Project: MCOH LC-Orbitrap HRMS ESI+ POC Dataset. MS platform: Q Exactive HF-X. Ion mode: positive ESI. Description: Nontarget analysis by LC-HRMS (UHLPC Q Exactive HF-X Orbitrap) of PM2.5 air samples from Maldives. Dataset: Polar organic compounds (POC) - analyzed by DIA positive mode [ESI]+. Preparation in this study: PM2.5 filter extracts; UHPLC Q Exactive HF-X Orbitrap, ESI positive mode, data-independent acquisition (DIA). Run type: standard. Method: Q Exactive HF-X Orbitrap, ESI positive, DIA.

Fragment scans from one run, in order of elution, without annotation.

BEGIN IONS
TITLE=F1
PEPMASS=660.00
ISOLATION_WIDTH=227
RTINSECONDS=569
100.1156 100
182.1543 53
210.1492 28
83.0932 18
209.1652 17
55.0546 17
111.0442 16
613.4177 13
128.0708 12
89.0659 10
100.0793 8
133.0861 7
183.1577 6
139.0868 6
101.1179 6
453.3440 6
140.0708 6
112.0758 5
END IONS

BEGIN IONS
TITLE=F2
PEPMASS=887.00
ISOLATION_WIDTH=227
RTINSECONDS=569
89.0660 100
210.1494 44
87.0502 30
133.0862 28
100.1157 27
164.9210 23
209.1653 20
142.9389 19
73.0286 14
70.0654 14
86.1035 12
453.3438 11
158.9128 10
182.1544 10
778.6179 10
111.0444 7
180.8949 7
147.0446 7
END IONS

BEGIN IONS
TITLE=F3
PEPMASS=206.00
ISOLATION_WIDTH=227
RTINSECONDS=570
100.1156 100
55.0546 22
91.0595 21
95.0536 14
115.0544 12
65.0388 11
83.0932 10
79.0591 9
81.0774 8
128.0622 7
59.0607 7
67.0545 7
93.0743 7
53.0390 6
77.0410 6
89.0448 6
101.1179 6
105.0713 6
END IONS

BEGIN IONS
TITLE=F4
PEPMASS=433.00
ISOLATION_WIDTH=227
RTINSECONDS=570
55.0546 100
100.1156 99
83.0931 34
182.1542 19
111.0442 15
82.0727 14
100.0792 12
83.0568 11
210.1492 10
98.0999 7
101.1179 6
57.0702 5
59.0607 5
56.0579 4
110.0602 4
227.1756 4
67.0545 4
91.0595 3
END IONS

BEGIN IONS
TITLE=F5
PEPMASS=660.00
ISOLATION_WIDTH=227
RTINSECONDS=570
100.1156 100
182.1543 50
210.1492 30
209.1652 17
83.0932 16
111.0442 15
55.0546 14
128.0708 13
100.0793 7
139.0868 7
101.1179 7
613.4179 7
183.1577 6
89.0659 6
140.0708 6
226.1917 5
112.0758 4
110.0602 4
END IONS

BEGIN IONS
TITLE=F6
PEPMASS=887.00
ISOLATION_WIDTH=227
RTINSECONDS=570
89.0660 100
210.1494 51
100.1157 32
87.0502 32
164.9210 30
133.0862 26
209.1654 24
142.9390 23
453.3445 18
86.1034 13
70.0653 13
73.0286 12
158.9128 12
778.6182 12
679.5118 11
182.1544 10
99.0476 10
180.8948 9
END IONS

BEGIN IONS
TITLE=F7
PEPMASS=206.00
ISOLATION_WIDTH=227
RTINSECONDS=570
100.1156 100
55.0546 21
91.0595 21
95.0535 14
115.0544 11
65.0388 11
83.0931 10
79.0591 9
81.0773 8
59.0607 8
53.0390 7
93.0742 7
67.0544 7
101.1179 7
128.0621 6
107.0869 6
77.0410 6
105.0712 6
END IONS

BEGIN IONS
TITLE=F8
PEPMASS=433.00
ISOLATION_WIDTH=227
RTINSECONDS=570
55.0546 100
100.1156 97
83.0931 30
182.1542 19
111.0442 15
82.0727 14
210.1491 13
100.0792 12
83.0567 11
227.1756 7
343.3070 6
98.0999 6
101.1179 6
57.0702 5
110.0602 5
59.0607 4
112.0758 4
56.0579 4
END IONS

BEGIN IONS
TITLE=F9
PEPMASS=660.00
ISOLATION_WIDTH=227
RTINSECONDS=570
100.1155 100
182.1541 47
210.1490 31
209.1650 20
83.0931 16
111.0441 13
128.0707 12
55.0546 12
139.0867 7
101.1178 7
100.0792 6
226.1915 5
140.0707 5
183.1575 5
110.0602 4
211.1525 4
112.0757 3
127.0867 3
END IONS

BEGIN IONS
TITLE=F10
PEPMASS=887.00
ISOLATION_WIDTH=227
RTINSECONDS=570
89.0659 100
210.1493 58
100.1157 42
164.9209 37
209.1653 34
679.5128 33
87.0502 33
142.9389 32
133.0861 28
453.3444 20
86.1034 17
70.0653 17
73.0285 14
158.9128 14
680.5160 13
778.6170 12
182.1544 12
356.0184 11
END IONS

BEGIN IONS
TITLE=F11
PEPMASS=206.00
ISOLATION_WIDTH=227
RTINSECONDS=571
100.1156 100
91.0595 23
55.0546 20
95.0535 16
65.0388 12
115.0544 12
79.0591 10
83.0931 9
93.0742 9
81.0773 9
121.0650 8
53.0390 7
67.0544 7
101.1178 7
147.0443 7
107.0869 6
128.0621 6
105.0712 6
END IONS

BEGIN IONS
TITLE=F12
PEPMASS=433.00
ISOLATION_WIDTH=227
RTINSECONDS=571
55.0546 100
100.1156 88
83.0931 28
182.1542 19
210.1491 19
343.3070 15
111.0442 14
82.0727 13
227.1756 13
100.0792 11
83.0567 9
213.1781 9
101.1179 6
209.1652 5
98.0999 5
110.0602 5
163.6438 5
57.0702 4
END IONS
